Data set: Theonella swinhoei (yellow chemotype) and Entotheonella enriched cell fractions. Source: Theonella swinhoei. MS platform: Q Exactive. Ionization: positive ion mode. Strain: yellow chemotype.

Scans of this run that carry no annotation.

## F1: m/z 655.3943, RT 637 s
99.0445 -- 3, 103.0394 -- 3, 105.0340 -- 10, 107.0860 -- 4, 109.0652 -- 2, 113.0601 -- 100, 114.0632 -- 7, 121.1012 -- 2, 125.0963 -- 4, 131.0704 -- 3, 133.0861 -- 44, 134.0894 -- 4, 151.1119 -- 4, 153.0909 -- 6, 167.0704 -- 4, 169.1014 -- 4, 173.0598 -- 5, 177.1129 -- 7, 179.1066 -- 6, 197.0969 -- 2, 197.1176 -- 6, 199.0756 -- 3, 199.0966 -- 9, 209.1326 -- 7, 211.1485 -- 3, 219.1377 -- 3, 225.1124 -- 2, 237.1272 -- 2, 239.1280 -- 5, 241.1431 -- 9, 243.1222 -- 16, 244.1260 -- 2, 255.1382 -- 4, 367.2121 -- 3, 379.1748 -- 3, 653.3140 -- 2

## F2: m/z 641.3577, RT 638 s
89.0603 -- 100, 90.0636 -- 5, 103.0394 -- 3, 105.0339 -- 11, 107.0860 -- 3, 109.0651 -- 3, 113.0600 -- 86, 114.0633 -- 6, 117.0911 -- 3, 121.1013 -- 5, 131.0704 -- 4, 133.0860 -- 61, 134.0894 -- 4, 135.0807 -- 3, 149.0705 -- 3, 149.0960 -- 4, 153.0910 -- 6, 167.0704 -- 7, 169.0858 -- 4, 171.0831 -- 3, 173.0597 -- 4, 177.1125 -- 10, 179.1066 -- 5, 183.0831 -- 6, 197.1173 -- 4, 203.1068 -- 3, 225.1111 -- 4, 239.1275 -- 6, 241.1424 -- 6, 251.0907 -- 3, 253.1050 -- 3, 259.1695 -- 4, 277.1799 -- 9, 323.1852 -- 3, 367.2114 -- 18, 368.2141 -- 4

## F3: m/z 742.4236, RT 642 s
103.0393 -- 3, 105.0339 -- 14, 107.0860 -- 3, 109.0653 -- 2, 113.0601 -- 100, 114.0633 -- 9, 117.0910 -- 2, 125.0961 -- 3, 131.0705 -- 3, 133.0860 -- 51, 134.0893 -- 3, 139.0753 -- 3, 149.0963 -- 2, 151.1117 -- 2, 153.0909 -- 5, 167.0557 -- 6, 167.0704 -- 5, 169.1014 -- 3, 173.0596 -- 8, 175.0771 -- 3, 177.1124 -- 9, 179.1069 -- 4, 197.0966 -- 4, 197.1171 -- 3, 199.0966 -- 6, 213.0922 -- 2, 225.1105 -- 4, 239.1277 -- 5, 241.1424 -- 5, 243.1219 -- 13, 244.1253 -- 3, 299.0619 -- 8, 300.0624 -- 3, 301.0601 -- 4, 359.0280 -- 3, 379.1754 -- 6

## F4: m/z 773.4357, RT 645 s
113.0601 -- 100, 114.0634 -- 7, 131.0706 -- 4, 133.0860 -- 65, 134.0891 -- 5, 149.0599 -- 3, 153.0910 -- 7, 167.0704 -- 13, 169.0858 -- 5, 169.1014 -- 6, 173.0597 -- 12, 175.0757 -- 4, 175.1119 -- 4, 177.1124 -- 12, 179.1063 -- 5, 182.0754 -- 3, 183.0829 -- 8, 197.1170 -- 4, 199.0752 -- 4, 203.1064 -- 6, 209.1331 -- 10, 211.1477 -- 8, 225.1117 -- 4, 237.1286 -- 7, 239.1253 -- 7, 241.1426 -- 8, 243.1224 -- 3, 253.1067 -- 4, 255.1378 -- 20, 327.1583 -- 5, 367.2113 -- 4, 536.4143 -- 3, 580.4395 -- 3, 624.4645 -- 5, 756.5521 -- 5, 757.5526 -- 3

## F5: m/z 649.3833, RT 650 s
105.0339 -- 20, 113.0600 -- 41, 121.1014 -- 11, 133.0860 -- 31, 149.0963 -- 5, 153.0916 -- 3, 173.0596 -- 3, 175.0753 -- 46, 176.0786 -- 6, 177.1121 -- 5, 179.1066 -- 4, 197.1176 -- 5, 203.1067 -- 3, 203.1792 -- 3, 205.1952 -- 3, 219.1016 -- 16, 219.1358 -- 4, 231.1742 -- 10, 239.1270 -- 7, 241.1391 -- 5, 249.1848 -- 29, 250.1877 -- 8, 259.1690 -- 18, 260.1723 -- 5, 277.1796 -- 42, 278.1829 -- 11, 281.1754 -- 3, 287.1647 -- 4, 295.1905 -- 13, 296.1944 -- 3, 305.1742 -- 10, 323.1850 -- 11, 324.1874 -- 4, 367.2112 -- 100, 368.2148 -- 34, 369.2186 -- 6

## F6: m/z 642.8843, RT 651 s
89.0603 -- 100, 90.0636 -- 5, 99.0446 -- 3, 101.0602 -- 3, 103.0395 -- 3, 105.0339 -- 25, 109.0652 -- 3, 113.0601 -- 82, 114.0630 -- 5, 121.1013 -- 3, 131.0701 -- 4, 133.0860 -- 66, 134.0895 -- 4, 153.0910 -- 5, 167.0703 -- 8, 169.1013 -- 4, 173.0598 -- 8, 176.0937 -- 12, 177.1124 -- 9, 179.1067 -- 3, 183.0831 -- 4, 209.1324 -- 3, 211.1482 -- 8, 217.1222 -- 4, 235.1322 -- 3, 237.1289 -- 3, 255.1381 -- 11, 277.1802 -- 3, 289.1434 -- 3, 301.1440 -- 4, 307.1543 -- 3, 327.1590 -- 4, 345.1695 -- 3, 367.2126 -- 3, 395.2069 -- 3, 641.3143 -- 5

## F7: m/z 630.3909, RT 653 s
89.0603 -- 100, 90.0636 -- 4, 103.0394 -- 3, 105.0339 -- 19, 113.0601 -- 88, 114.0632 -- 5, 131.0703 -- 4, 133.0860 -- 65, 134.0894 -- 4, 149.0597 -- 3, 153.0910 -- 4, 163.1480 -- 3, 167.0705 -- 5, 169.1013 -- 4, 173.0598 -- 30, 174.0632 -- 3, 175.0757 -- 3, 177.1015 -- 11, 177.1127 -- 8, 179.1066 -- 4, 189.0908 -- 3, 191.1428 -- 4, 197.0965 -- 5, 197.1173 -- 3, 209.1530 -- 4, 215.1076 -- 3, 217.0859 -- 9, 219.1378 -- 7, 237.1482 -- 3, 239.1278 -- 3, 241.1223 -- 4, 241.1440 -- 5, 243.1017 -- 3, 269.1165 -- 3, 281.1743 -- 3, 285.1115 -- 3

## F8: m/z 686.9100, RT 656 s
105.0339 -- 36, 113.0601 -- 100, 114.0633 -- 6, 131.0704 -- 4, 133.0860 -- 71, 134.0893 -- 5, 149.0597 -- 4, 153.0909 -- 5, 167.0555 -- 6, 167.0703 -- 9, 169.1013 -- 7, 173.0598 -- 13, 175.0757 -- 4, 177.1131 -- 11, 209.1332 -- 5, 211.1482 -- 13, 225.0426 -- 5, 237.1279 -- 6, 239.0913 -- 4, 255.1378 -- 19, 259.1693 -- 4, 271.1330 -- 5, 277.1797 -- 5, 283.1715 -- 4, 289.1435 -- 6, 299.1271 -- 4, 301.1432 -- 6, 327.1591 -- 8, 345.1696 -- 5, 359.0283 -- 14, 360.0285 -- 8, 361.0262 -- 5, 361.1639 -- 4, 367.2121 -- 4, 395.2075 -- 5, 685.3397 -- 5

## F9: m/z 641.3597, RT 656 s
89.0603 -- 100, 90.0636 -- 4, 99.0445 -- 3, 101.0601 -- 3, 103.0395 -- 4, 105.0339 -- 20, 107.0860 -- 3, 109.0652 -- 3, 113.0601 -- 90, 114.0632 -- 6, 121.1013 -- 3, 131.0704 -- 4, 133.0860 -- 62, 134.0894 -- 3, 139.0754 -- 3, 149.0960 -- 3, 153.0909 -- 5, 167.0703 -- 8, 167.1065 -- 3, 169.1012 -- 3, 173.0597 -- 5, 175.0758 -- 4, 177.1013 -- 7, 177.1126 -- 9, 179.1064 -- 4, 183.0831 -- 4, 191.1429 -- 3, 197.0965 -- 3, 197.1172 -- 3, 209.1538 -- 3, 219.1377 -- 5, 225.1119 -- 3, 239.1274 -- 3, 241.1417 -- 3, 271.1329 -- 3, 514.2392 -- 3

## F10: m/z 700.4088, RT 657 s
99.0446 -- 2, 101.0602 -- 2, 103.0395 -- 3, 105.0340 -- 12, 107.0861 -- 2, 109.0651 -- 3, 113.0601 -- 100, 114.0633 -- 7, 121.1014 -- 2, 131.0704 -- 4, 133.0860 -- 54, 134.0893 -- 4, 139.0756 -- 2, 149.0598 -- 2, 149.0963 -- 2, 151.1117 -- 2, 153.0911 -- 4, 167.0704 -- 4, 169.1013 -- 3, 173.0598 -- 6, 175.0759 -- 3, 177.1127 -- 8, 179.1065 -- 4, 197.0966 -- 3, 197.1174 -- 4, 199.0964 -- 3, 231.1743 -- 2, 239.1282 -- 3, 241.1409 -- 4, 243.1208 -- 4, 259.1689 -- 5, 277.1797 -- 6, 287.1640 -- 2, 305.1773 -- 3, 367.2119 -- 5, 395.2072 -- 6

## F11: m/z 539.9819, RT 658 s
113.0602 -- 100, 114.0634 -- 7, 131.0705 -- 5, 133.0861 -- 77, 134.0896 -- 5, 139.0754 -- 4, 151.0754 -- 4, 153.0911 -- 7, 167.0559 -- 6, 167.0705 -- 20, 169.1015 -- 4, 171.1380 -- 5, 173.0599 -- 13, 175.0762 -- 4, 177.1129 -- 16, 179.1064 -- 5, 185.0967 -- 4, 195.0811 -- 4, 197.0969 -- 6, 197.1179 -- 7, 225.1128 -- 5, 231.1013 -- 7, 239.1286 -- 6, 239.1487 -- 4, 241.0861 -- 6, 241.1422 -- 7, 253.1059 -- 7, 255.1385 -- 6, 285.1133 -- 7, 299.0616 -- 14, 300.0624 -- 11, 301.0596 -- 16, 346.9739 -- 4, 379.1750 -- 8, 393.1895 -- 10, 395.2088 -- 4

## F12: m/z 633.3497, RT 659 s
89.0603 -- 100, 90.0637 -- 5, 105.0339 -- 37, 106.0373 -- 5, 113.0600 -- 81, 114.0633 -- 4, 121.1016 -- 3, 131.0702 -- 3, 133.0860 -- 57, 134.0899 -- 3, 139.0754 -- 3, 151.1112 -- 3, 153.0910 -- 3, 163.1483 -- 5, 173.0600 -- 4, 173.1326 -- 3, 175.0754 -- 55, 176.0789 -- 10, 177.1012 -- 7, 177.1126 -- 7, 179.1066 -- 5, 191.1427 -- 6, 197.1170 -- 4, 201.1277 -- 3, 203.1067 -- 4, 209.1534 -- 4, 219.1016 -- 26, 219.1364 -- 9, 220.1048 -- 5, 225.1115 -- 3, 237.1481 -- 4, 239.1274 -- 6, 241.1428 -- 8, 281.1748 -- 7, 293.1389 -- 3, 309.1698 -- 3

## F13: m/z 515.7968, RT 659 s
73.0292 -- 3, 87.0447 -- 4, 89.0603 -- 35, 90.0635 -- 2, 105.0339 -- 24, 106.0523 -- 1, 113.0600 -- 18, 114.0633 -- 1, 133.0860 -- 16, 158.0645 -- 1, 167.0705 -- 2, 173.0597 -- 3, 175.0754 -- 100, 177.1124 -- 3, 217.0858 -- 2, 219.1015 -- 26, 243.1012 -- 2, 277.1794 -- 2, 367.2122 -- 1, 379.1765 -- 1

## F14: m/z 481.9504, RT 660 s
101.0602 -- 4, 102.0682 -- 2, 105.0339 -- 14, 106.0523 -- 5, 113.0601 -- 100, 114.0633 -- 6, 121.0651 -- 5, 133.0860 -- 53, 134.0894 -- 3, 136.0520 -- 4, 149.0598 -- 2, 153.0909 -- 4, 157.0751 -- 7, 158.0650 -- 5, 167.0704 -- 7, 169.1014 -- 6, 173.0596 -- 5, 175.0756 -- 3, 177.1125 -- 9, 179.1064 -- 3, 197.0964 -- 6, 197.1172 -- 4, 209.1526 -- 3, 219.1016 -- 3, 219.1376 -- 3, 241.1242 -- 3, 241.1440 -- 2, 259.1687 -- 3, 269.1169 -- 3, 271.0959 -- 3, 277.1799 -- 3, 367.2130 -- 3, 395.2065 -- 3, 425.8269 -- 3, 479.2249 -- 30, 480.2281 -- 37

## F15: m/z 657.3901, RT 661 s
101.0603 -- 2, 102.0681 -- 3, 103.0394 -- 3, 105.0340 -- 13, 107.0858 -- 3, 109.0651 -- 3, 113.0601 -- 100, 114.0633 -- 7, 121.1013 -- 3, 131.0704 -- 4, 133.0861 -- 66, 134.0894 -- 4, 139.0754 -- 3, 153.0909 -- 4, 163.1482 -- 4, 167.0703 -- 4, 169.1015 -- 5, 173.0597 -- 9, 173.1324 -- 3, 177.1016 -- 10, 177.1128 -- 7, 179.1067 -- 4, 191.1430 -- 4, 197.0965 -- 4, 197.1173 -- 3, 209.1532 -- 4, 219.1379 -- 7, 225.1123 -- 3, 237.1484 -- 3, 239.1281 -- 3, 241.1416 -- 6, 269.1542 -- 2, 277.1801 -- 3, 281.1749 -- 5, 309.1678 -- 2, 655.3301 -- 17

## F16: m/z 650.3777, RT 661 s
105.0339 -- 46, 106.0372 -- 3, 113.0600 -- 70, 114.0633 -- 5, 121.1014 -- 3, 131.0705 -- 4, 133.0860 -- 56, 134.0894 -- 3, 151.1118 -- 3, 153.0908 -- 4, 167.0703 -- 3, 169.1013 -- 3, 173.0596 -- 4, 175.0753 -- 100, 176.0788 -- 16, 177.1128 -- 9, 179.1065 -- 6, 195.1017 -- 3, 197.1170 -- 10, 201.0904 -- 3, 203.1066 -- 6, 209.1537 -- 3, 211.1479 -- 3, 217.1219 -- 3, 219.1015 -- 36, 219.1350 -- 6, 220.1048 -- 6, 239.1271 -- 9, 241.1430 -- 10, 277.1801 -- 4, 278.1836 -- 3, 279.1578 -- 3, 281.1747 -- 5, 367.2113 -- 8, 368.2148 -- 9, 635.3611 -- 3

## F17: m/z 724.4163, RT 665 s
101.0600 -- 2, 103.0394 -- 4, 105.0339 -- 13, 107.0858 -- 3, 109.0651 -- 4, 113.0600 -- 100, 114.0633 -- 7, 115.0753 -- 2, 121.1013 -- 2, 129.0547 -- 2, 131.0704 -- 3, 133.0860 -- 51, 134.0891 -- 4, 135.0806 -- 3, 139.0755 -- 4, 141.0544 -- 2, 149.0595 -- 2, 149.0961 -- 2, 151.1116 -- 2, 153.0909 -- 5, 167.0703 -- 7, 173.0597 -- 8, 175.0756 -- 4, 177.1121 -- 8, 177.1275 -- 2, 179.1067 -- 4, 181.0866 -- 2, 197.1169 -- 4, 203.1068 -- 4, 219.1008 -- 2, 219.1377 -- 3, 225.1108 -- 5, 239.1274 -- 5, 241.1424 -- 6, 293.1400 -- 3, 367.2118 -- 4

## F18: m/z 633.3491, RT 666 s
89.0603 -- 90, 90.0636 -- 4, 99.0446 -- 3, 101.0603 -- 2, 103.0394 -- 3, 105.0339 -- 13, 106.0523 -- 3, 107.0858 -- 2, 109.0651 -- 4, 113.0601 -- 100, 114.0633 -- 7, 121.1015 -- 3, 131.0703 -- 3, 133.0860 -- 53, 134.0893 -- 4, 135.0806 -- 3, 139.0754 -- 3, 149.0599 -- 3, 149.0960 -- 3, 151.1116 -- 3, 153.0909 -- 5, 167.0704 -- 7, 169.0859 -- 2, 169.1012 -- 2, 173.0597 -- 6, 175.0754 -- 8, 177.1122 -- 9, 179.1063 -- 4, 183.0830 -- 3, 197.0964 -- 2, 197.1172 -- 3, 219.1007 -- 3, 225.1105 -- 4, 239.1275 -- 5, 241.1424 -- 4, 379.1754 -- 4

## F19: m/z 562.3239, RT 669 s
73.0291 -- 1, 87.0445 -- 2, 89.0603 -- 17, 105.0339 -- 38, 106.0371 -- 3, 113.0600 -- 7, 133.0860 -- 7, 175.0753 -- 100, 176.0787 -- 13, 177.1121 -- 1, 219.1014 -- 28, 220.1048 -- 4

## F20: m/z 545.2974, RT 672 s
73.0290 -- 2, 87.0446 -- 2, 89.0603 -- 18, 105.0339 -- 68, 106.0372 -- 5, 113.0600 -- 6, 131.0857 -- 1, 133.0859 -- 6, 147.0806 -- 2, 175.0753 -- 100, 176.0787 -- 13, 219.1014 -- 37, 220.1047 -- 6

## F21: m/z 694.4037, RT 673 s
105.0339 -- 30, 106.0373 -- 5, 107.0860 -- 3, 109.0652 -- 3, 113.0601 -- 100, 114.0633 -- 7, 115.0756 -- 3, 121.1014 -- 3, 123.1171 -- 3, 131.0705 -- 4, 133.0861 -- 57, 134.0894 -- 5, 149.0598 -- 3, 151.1118 -- 5, 153.0911 -- 4, 167.0704 -- 4, 169.1013 -- 5, 173.0598 -- 9, 175.0755 -- 35, 176.0789 -- 15, 177.1124 -- 10, 179.1067 -- 8, 195.0808 -- 3, 197.1171 -- 10, 209.1327 -- 3, 209.1538 -- 3, 211.1481 -- 5, 219.1016 -- 14, 219.1372 -- 7, 220.1052 -- 7, 239.1282 -- 7, 241.1434 -- 14, 281.1754 -- 5, 367.2130 -- 4, 368.2158 -- 3, 369.2208 -- 3

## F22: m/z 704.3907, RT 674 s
99.0446 -- 3, 103.0394 -- 5, 105.0339 -- 21, 107.0858 -- 3, 109.0652 -- 3, 113.0601 -- 100, 114.0632 -- 6, 121.1017 -- 3, 131.0703 -- 4, 133.0861 -- 59, 134.0895 -- 4, 139.0755 -- 3, 149.0601 -- 4, 151.0755 -- 3, 153.0911 -- 5, 167.0703 -- 7, 169.1013 -- 4, 173.0598 -- 11, 175.0757 -- 4, 177.1124 -- 10, 179.1066 -- 4, 185.0961 -- 3, 197.0960 -- 4, 197.1168 -- 3, 203.1071 -- 3, 213.0911 -- 5, 223.1479 -- 5, 225.1119 -- 3, 239.1272 -- 5, 241.0859 -- 3, 241.1423 -- 4, 243.1018 -- 4, 269.1532 -- 6, 285.1122 -- 3, 379.1753 -- 7, 702.3770 -- 3

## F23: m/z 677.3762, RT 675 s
103.0394 -- 3, 105.0340 -- 14, 109.0652 -- 3, 113.0601 -- 100, 114.0632 -- 7, 115.0757 -- 2, 121.1014 -- 3, 131.0704 -- 3, 133.0861 -- 54, 134.0894 -- 4, 139.0754 -- 3, 149.0450 -- 3, 153.0911 -- 5, 167.0556 -- 8, 167.0704 -- 7, 173.0598 -- 6, 175.0756 -- 7, 177.1123 -- 9, 179.1065 -- 5, 193.1223 -- 4, 197.1172 -- 3, 219.1016 -- 3, 223.1482 -- 3, 225.0429 -- 8, 225.1106 -- 3, 239.0950 -- 8, 239.1277 -- 6, 241.1420 -- 4, 269.1551 -- 3, 283.1513 -- 4, 285.0099 -- 6, 299.0617 -- 5, 355.0696 -- 4, 359.0283 -- 22, 360.0282 -- 4, 379.1755 -- 3

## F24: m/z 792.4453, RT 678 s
113.0601 -- 100, 114.0636 -- 7, 131.0705 -- 4, 133.0860 -- 65, 149.0595 -- 4, 149.0965 -- 4, 151.0753 -- 6, 153.0910 -- 8, 167.0707 -- 8, 169.1013 -- 4, 173.0598 -- 16, 175.0755 -- 5, 177.1124 -- 11, 179.1068 -- 5, 181.0863 -- 5, 185.0962 -- 4, 197.0962 -- 4, 199.0755 -- 5, 203.1076 -- 5, 213.0910 -- 4, 227.1070 -- 4, 239.1274 -- 12, 241.0858 -- 6, 241.1233 -- 4, 241.1433 -- 6, 243.1018 -- 8, 271.0962 -- 9, 271.1320 -- 4, 285.1114 -- 7, 289.1456 -- 5, 367.2124 -- 4, 379.1746 -- 22, 380.1777 -- 4, 535.3139 -- 4, 762.4282 -- 9, 790.4245 -- 4

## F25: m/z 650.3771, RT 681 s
73.0292 -- 2, 87.0447 -- 2, 89.0603 -- 20, 105.0339 -- 45, 106.0372 -- 3, 113.0600 -- 8, 131.0854 -- 1, 133.0860 -- 7, 175.0754 -- 100, 176.0787 -- 12, 219.1015 -- 33, 220.1049 -- 5

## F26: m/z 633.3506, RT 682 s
73.0292 -- 4, 87.0445 -- 3, 89.0603 -- 30, 95.0497 -- 1, 105.0339 -- 79, 106.0372 -- 6, 113.0601 -- 11, 131.0858 -- 1, 133.0860 -- 10, 147.0801 -- 2, 175.0753 -- 100, 176.0787 -- 12, 177.1126 -- 1, 217.1228 -- 1, 219.1014 -- 45, 220.1049 -- 8

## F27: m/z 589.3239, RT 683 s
69.0343 -- 1, 73.0292 -- 4, 87.0447 -- 5, 89.0603 -- 38, 90.0638 -- 1, 95.0498 -- 1, 105.0339 -- 71, 106.0372 -- 5, 113.0601 -- 17, 131.0859 -- 1, 133.0860 -- 12, 147.0804 -- 2, 173.0596 -- 1, 175.0754 -- 100, 176.0787 -- 13, 177.1120 -- 2, 189.1276 -- 1, 217.1218 -- 1, 219.1015 -- 42, 220.1048 -- 7, 235.1324 -- 1, 279.1600 -- 1

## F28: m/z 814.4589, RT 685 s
113.0601 -- 100, 114.0636 -- 7, 131.0707 -- 4, 133.0861 -- 53, 134.0897 -- 4, 139.0755 -- 3, 149.0601 -- 3, 151.1119 -- 3, 153.0908 -- 7, 167.0557 -- 6, 167.0703 -- 14, 167.1071 -- 3, 173.0598 -- 12, 175.0760 -- 5, 177.0912 -- 4, 177.1124 -- 9, 179.1068 -- 4, 197.1167 -- 5, 203.1065 -- 3, 213.0911 -- 3, 219.1015 -- 3, 225.0428 -- 3, 225.1121 -- 4, 239.0934 -- 9, 239.1273 -- 7, 241.1418 -- 6, 269.1175 -- 3, 285.0103 -- 10, 299.0616 -- 13, 300.0619 -- 3, 311.1631 -- 3, 344.9774 -- 3, 355.0695 -- 6, 359.0277 -- 3, 367.2129 -- 3, 429.1912 -- 3

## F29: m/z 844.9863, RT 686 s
131.0706 -- 4, 133.0861 -- 100, 134.0897 -- 7, 135.0807 -- 4, 149.0597 -- 10, 149.0960 -- 4, 151.0758 -- 4, 153.0913 -- 10, 167.0707 -- 18, 169.1010 -- 10, 173.0596 -- 31, 175.0748 -- 8, 177.1125 -- 18, 179.1063 -- 9, 197.1175 -- 4, 209.1322 -- 7, 211.1481 -- 13, 219.1013 -- 4, 225.1114 -- 6, 237.1270 -- 9, 239.1061 -- 5, 239.1273 -- 22, 241.1061 -- 6, 241.1428 -- 11, 255.1388 -- 16, 259.1691 -- 8, 277.1801 -- 7, 278.1814 -- 4, 283.1728 -- 4, 325.1428 -- 7, 341.1737 -- 7, 345.1688 -- 7, 367.2136 -- 27, 368.2156 -- 21, 413.1956 -- 12, 843.4085 -- 9

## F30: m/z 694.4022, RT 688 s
73.0291 -- 2, 87.0447 -- 3, 89.0603 -- 22, 105.0339 -- 46, 106.0373 -- 4, 113.0600 -- 7, 131.0858 -- 1, 133.0860 -- 7, 147.0804 -- 1, 175.0754 -- 100, 176.0788 -- 12, 219.1015 -- 36, 220.1049 -- 5

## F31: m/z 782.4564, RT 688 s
113.0601 -- 100, 114.0633 -- 7, 131.0705 -- 4, 133.0861 -- 62, 134.0895 -- 5, 149.0960 -- 4, 151.1118 -- 5, 153.0912 -- 7, 167.0703 -- 4, 169.1014 -- 3, 173.0598 -- 10, 175.0755 -- 80, 176.0789 -- 12, 177.0929 -- 3, 177.1126 -- 11, 179.1067 -- 9, 189.1272 -- 3, 195.1017 -- 3, 197.1171 -- 11, 209.1534 -- 4, 217.1221 -- 6, 219.1017 -- 43, 219.1359 -- 9, 220.1050 -- 8, 225.1117 -- 5, 237.1486 -- 3, 239.1274 -- 14, 241.1432 -- 15, 277.1814 -- 4, 279.1577 -- 4, 281.1753 -- 6, 307.1546 -- 4, 309.1714 -- 3, 367.2130 -- 9, 368.2156 -- 7, 413.1935 -- 3

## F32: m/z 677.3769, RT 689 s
73.0292 -- 5, 87.0444 -- 4, 89.0603 -- 32, 92.0445 -- 1, 105.0339 -- 81, 106.0372 -- 6, 113.0601 -- 12, 133.0861 -- 11, 147.0805 -- 1, 175.0754 -- 100, 176.0789 -- 14, 219.1016 -- 55, 220.1049 -- 8

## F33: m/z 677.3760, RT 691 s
99.0447 -- 3, 103.0394 -- 3, 105.0339 -- 14, 106.0373 -- 3, 107.0860 -- 2, 109.0652 -- 3, 113.0600 -- 100, 114.0633 -- 8, 131.0703 -- 3, 133.0860 -- 49, 134.0893 -- 4, 139.0752 -- 3, 153.0910 -- 5, 167.0555 -- 4, 167.0703 -- 6, 173.0597 -- 6, 175.0754 -- 8, 176.0791 -- 4, 177.1122 -- 7, 179.1065 -- 4, 191.1430 -- 2, 197.1170 -- 3, 203.1073 -- 3, 219.1017 -- 4, 219.1375 -- 4, 220.1048 -- 3, 225.0431 -- 5, 225.1110 -- 5, 239.0950 -- 5, 239.1271 -- 4, 241.1428 -- 5, 285.0098 -- 3, 293.1392 -- 3, 299.0617 -- 4, 359.0281 -- 11, 379.1740 -- 3

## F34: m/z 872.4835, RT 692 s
133.0860 -- 100, 134.0899 -- 8, 149.0593 -- 7, 149.0963 -- 8, 151.1115 -- 4, 153.0911 -- 15, 167.0704 -- 16, 169.1014 -- 5, 171.1165 -- 9, 173.0599 -- 19, 175.0754 -- 35, 176.0786 -- 5, 177.0913 -- 5, 177.1125 -- 16, 179.1068 -- 12, 197.1165 -- 8, 217.1222 -- 5, 219.1010 -- 25, 219.1379 -- 11, 225.1112 -- 8, 239.1055 -- 4, 239.1272 -- 26, 241.1059 -- 8, 241.1439 -- 15, 243.1013 -- 10, 259.1691 -- 10, 277.1798 -- 15, 279.1591 -- 9, 281.1744 -- 9, 287.1271 -- 9, 287.1634 -- 4, 305.1747 -- 8, 367.2126 -- 19, 368.2155 -- 10, 395.2057 -- 13, 413.1948 -- 4

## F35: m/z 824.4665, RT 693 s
131.0706 -- 7, 133.0861 -- 100, 134.0896 -- 8, 135.0808 -- 6, 149.0595 -- 8, 149.0966 -- 5, 151.1119 -- 8, 153.0908 -- 12, 167.0703 -- 10, 169.1014 -- 7, 173.0597 -- 21, 175.0755 -- 33, 176.0787 -- 11, 177.0913 -- 5, 177.1123 -- 18, 179.1065 -- 11, 191.1436 -- 5, 195.0804 -- 7, 197.1171 -- 9, 219.1019 -- 21, 219.1369 -- 10, 220.1047 -- 8, 225.1120 -- 6, 239.1050 -- 5, 239.1277 -- 12, 241.1060 -- 5, 241.1429 -- 16, 271.1332 -- 6, 277.1804 -- 5, 281.1751 -- 10, 325.1424 -- 5, 367.2116 -- 6, 379.1763 -- 5, 407.1683 -- 5, 415.1729 -- 6, 521.2717 -- 7

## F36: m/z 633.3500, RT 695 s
89.0603 -- 100, 90.0636 -- 6, 99.0445 -- 3, 101.0602 -- 2, 103.0393 -- 3, 105.0339 -- 12, 106.0523 -- 3, 107.0859 -- 3, 109.0652 -- 3, 113.0601 -- 97, 114.0633 -- 7, 121.1014 -- 3, 131.0704 -- 4, 133.0860 -- 63, 134.0894 -- 6, 139.0754 -- 3, 149.0598 -- 2, 149.0961 -- 3, 153.0910 -- 5, 167.0704 -- 7, 169.1013 -- 3, 173.0598 -- 6, 175.0757 -- 3, 177.1125 -- 11, 179.1064 -- 3, 195.1205 -- 3, 197.0965 -- 3, 197.1174 -- 3, 203.1076 -- 3, 225.1104 -- 3, 239.1277 -- 6, 240.1342 -- 4, 241.1427 -- 5, 293.1386 -- 3, 294.1418 -- 2, 379.1749 -- 8

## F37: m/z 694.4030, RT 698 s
105.0339 -- 18, 109.0650 -- 3, 113.0601 -- 100, 114.0634 -- 7, 131.0705 -- 5, 133.0860 -- 74, 134.0895 -- 7, 151.1119 -- 4, 153.0911 -- 5, 173.0598 -- 7, 175.0754 -- 17, 176.0789 -- 8, 177.1124 -- 13, 179.1071 -- 7, 189.1274 -- 4, 191.1429 -- 4, 197.1168 -- 9, 201.1279 -- 3, 211.1482 -- 3, 217.1221 -- 9, 218.1256 -- 6, 219.1020 -- 8, 219.1380 -- 8, 220.1046 -- 3, 235.1324 -- 6, 236.1366 -- 3, 239.1281 -- 5, 241.1432 -- 11, 279.1591 -- 6, 280.1608 -- 4, 281.1753 -- 8, 307.1533 -- 4, 308.1579 -- 5, 414.2215 -- 3, 678.3718 -- 5, 679.3838 -- 4

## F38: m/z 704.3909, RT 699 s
99.0446 -- 3, 103.0394 -- 4, 105.0339 -- 18, 107.0861 -- 2, 109.0653 -- 3, 113.0601 -- 100, 114.0634 -- 6, 121.1014 -- 2, 131.0704 -- 3, 133.0860 -- 57, 134.0894 -- 3, 135.0808 -- 3, 139.0755 -- 3, 149.0598 -- 3, 149.0963 -- 2, 153.0910 -- 5, 167.0703 -- 8, 169.1012 -- 5, 171.1168 -- 2, 173.0597 -- 8, 175.0753 -- 4, 177.1123 -- 10, 179.1063 -- 4, 185.0963 -- 2, 195.0805 -- 2, 197.0963 -- 3, 213.0911 -- 3, 225.1118 -- 3, 239.1275 -- 5, 241.0864 -- 3, 241.1408 -- 3, 243.1018 -- 7, 271.1324 -- 3, 379.1747 -- 5, 521.2745 -- 2, 702.3777 -- 5

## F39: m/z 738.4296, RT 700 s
105.0339 -- 21, 113.0601 -- 100, 114.0633 -- 8, 115.0757 -- 4, 131.0703 -- 5, 133.0860 -- 78, 134.0894 -- 9, 151.1118 -- 5, 153.0910 -- 6, 167.0556 -- 9, 173.0598 -- 8, 175.0754 -- 26, 176.0787 -- 9, 177.1123 -- 13, 179.1063 -- 7, 189.1276 -- 6, 197.1170 -- 9, 217.1222 -- 10, 218.1258 -- 6, 219.1020 -- 10, 219.1379 -- 10, 220.1051 -- 5, 235.1323 -- 8, 236.1358 -- 4, 239.1279 -- 7, 241.1431 -- 12, 279.1586 -- 9, 280.1623 -- 6, 281.1752 -- 8, 289.1438 -- 4, 299.0616 -- 17, 307.1539 -- 7, 308.1573 -- 5, 344.9760 -- 4, 359.0283 -- 7, 521.2746 -- 4

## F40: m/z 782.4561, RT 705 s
113.0601 -- 100, 114.0634 -- 8, 115.0755 -- 4, 131.0706 -- 5, 133.0861 -- 74, 134.0894 -- 7, 151.1118 -- 5, 153.0910 -- 7, 167.0701 -- 4, 169.1010 -- 4, 173.0598 -- 12, 175.0755 -- 18, 176.0787 -- 5, 177.1118 -- 14, 179.1065 -- 9, 189.1273 -- 5, 191.1433 -- 4, 197.1169 -- 9, 211.1477 -- 3, 217.1223 -- 12, 218.1254 -- 5, 219.1019 -- 11, 219.1377 -- 9, 220.1051 -- 4, 235.1327 -- 7, 239.1271 -- 7, 241.1434 -- 15, 279.1586 -- 9, 280.1612 -- 5, 281.1748 -- 9, 289.1460 -- 3, 307.1543 -- 6, 308.1568 -- 4, 309.1683 -- 3, 367.2186 -- 4, 521.2755 -- 8
